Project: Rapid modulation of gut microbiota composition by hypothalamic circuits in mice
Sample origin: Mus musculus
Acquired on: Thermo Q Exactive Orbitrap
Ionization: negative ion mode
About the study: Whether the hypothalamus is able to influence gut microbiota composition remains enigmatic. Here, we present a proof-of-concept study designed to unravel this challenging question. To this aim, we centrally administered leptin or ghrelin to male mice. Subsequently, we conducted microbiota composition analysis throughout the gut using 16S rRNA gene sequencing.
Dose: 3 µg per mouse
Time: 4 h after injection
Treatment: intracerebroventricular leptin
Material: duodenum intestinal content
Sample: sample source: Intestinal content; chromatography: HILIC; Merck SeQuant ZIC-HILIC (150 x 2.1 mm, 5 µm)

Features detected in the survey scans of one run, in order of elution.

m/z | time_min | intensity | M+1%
142.0521 | 20.56 | 2.1e5 | -
310.9312 | 20.56 | 1.2e5 | -
198.9084 | 20.56 | 7.6e4 | -
354.9576 | 20.56 | 3.8e4 | -
154.8998 | 20.56 | 3.4e4 | -
300.9019 | 20.56 | 3.4e4 | -
451.2705 | 20.56 | 3.3e4 | -
325.2388 | 20.56 | 2.9e4 | -
91.0164 | 20.62 | 1.6e5 | -
372.9017 | 20.62 | 6.8e4 | -
155.8754 | 20.62 | 5.2e4 | -
148.0450 | 20.72 | 2.4e5 | -
188.9727 | 20.72 | 4.5e4 | -
119.0555 | 20.72 | 4.1e4 | -
183.8493 | 20.78 | 7.6e4 | -
210.9324 | 20.78 | 5.0e4 | -
116.9085 | 20.78 | 4.4e4 | -
143.0363 | 20.78 | 3.7e4 | -
236.9538 | 20.78 | 3.5e4 | -
403.3069 | 20.83 | 5.9e4 | -
88.9886 | 20.83 | 5.8e4 | -
320.8867 | 20.83 | 5.1e4 | -
182.9977 | 20.89 | 1.0e5 | -
146.9731 | 20.89 | 7.2e4 | -
248.8870 | 20.89 | 2.7e4 | -
90.9804 | 20.94 | 2.8e5 | -
400.2791 | 20.94 | 4.2e4 | -
68.9958 | 20.99 | 3.3e5 | -
96.0100 | 20.99 | 6.1e4 | -
160.0415 | 20.99 | 4.3e4 | -
303.9601 | 20.99 | 3.7e4 | -
90.9897 | 21.05 | 9.8e4 | -
192.0675 | 21.05 | 6.0e4 | -
187.0987 | 21.05 | 5.5e4 | -
183.9154 | 21.05 | 2.7e4 | -
173.0941 | 21.10 | 4.3e4 | -
142.9829 | 21.10 | 3.2e4 | -
91.0283 | 21.15 | 3.7e5 | -
112.0417 | 21.20 | 5.4e4 | -
137.0468 | 21.20 | 4.9e4 | -
124.8923 | 21.20 | 4.1e4 | -
162.9836 | 21.20 | 3.5e4 | -
143.8662 | 21.26 | 1.4e5 | -
152.9972 | 21.26 | 4.0e4 | -
224.0416 | 21.26 | 2.8e4 | -
68.9958 | 21.31 | 2.9e5 | -
165.8375 | 21.31 | 4.7e4 | -
128.8793 | 21.37 | 4.1e4 | -
186.8649 | 21.37 | 3.7e4 | -
163.9301 | 21.37 | 2.8e4 | -
211.9143 | 21.42 | 1.0e5 | -
187.8530 | 21.42 | 6.3e4 | -
117.0572 | 21.42 | 6.2e4 | -
209.9196 | 21.42 | 4.0e4 | -
276.9240 | 21.42 | 4.0e4 | -
243.0098 | 21.42 | 3.0e4 | -
154.0635 | 21.42 | 3.0e4 | -
91.0279 | 21.47 | 4.6e5 | -
94.9726 | 21.47 | 8.2e4 | -
143.0724 | 21.47 | 5.4e4 | -
289.9021 | 21.47 | 4.4e4 | -
164.9582 | 21.47 | 4.2e4 | -
315.8338 | 21.47 | 3.8e4 | -
84.9912 | 21.47 | 3.7e4 | -
327.0949 | 21.47 | 3.0e4 | -
92.0107 | 21.53 | 9.9e4 | -
115.0162 | 21.53 | 5.7e4 | -
132.0680 | 21.53 | 5.2e4 | -
181.9482 | 21.53 | 3.5e4 | -
90.9118 | 21.58 | 3.8e4 | -
227.0778 | 21.58 | 3.2e4 | -
155.8755 | 21.63 | 4.7e4 | -
187.9352 | 21.63 | 3.4e4 | -
91.0220 | 21.68 | 6.7e4 | -
91.0974 | 21.68 | 4.0e4 | -
139.0050 | 21.68 | 3.2e4 | -
206.9223 | 21.68 | 3.1e4 | -
158.0470 | 21.68 | 2.9e4 | -
90.9811 | 21.74 | 4.6e5 | -
235.9539 | 21.74 | 2.8e5 | -
107.9952 | 21.74 | 5.7e4 | -
69.0095 | 21.74 | 3.2e4 | -
182.9794 | 21.79 | 7.1e4 | -
243.0625 | 21.79 | 4.3e4 | -
84.9437 | 21.79 | 3.9e4 | -
401.2915 | 21.79 | 3.8e4 | -
148.0449 | 21.85 | 1.2e5 | -
113.0258 | 21.85 | 6.0e4 | -
239.0779 | 21.85 | 5.5e4 | -
143.0363 | 21.85 | 3.8e4 | -
226.9095 | 21.85 | 3.7e4 | -
450.2861 | 21.85 | 3.0e4 | -
146.0294 | 21.90 | 5.4e4 | -
136.9111 | 21.90 | 3.8e4 | -
129.0571 | 21.95 | 2.3e5 | -
214.9543 | 21.95 | 3.9e4 | -
238.9321 | 21.95 | 3.4e4 | -
192.8563 | 21.95 | 3.0e4 | -
304.2366 | 21.95 | 2.6e4 | -
130.9586 | 22.01 | 9.7e4 | -
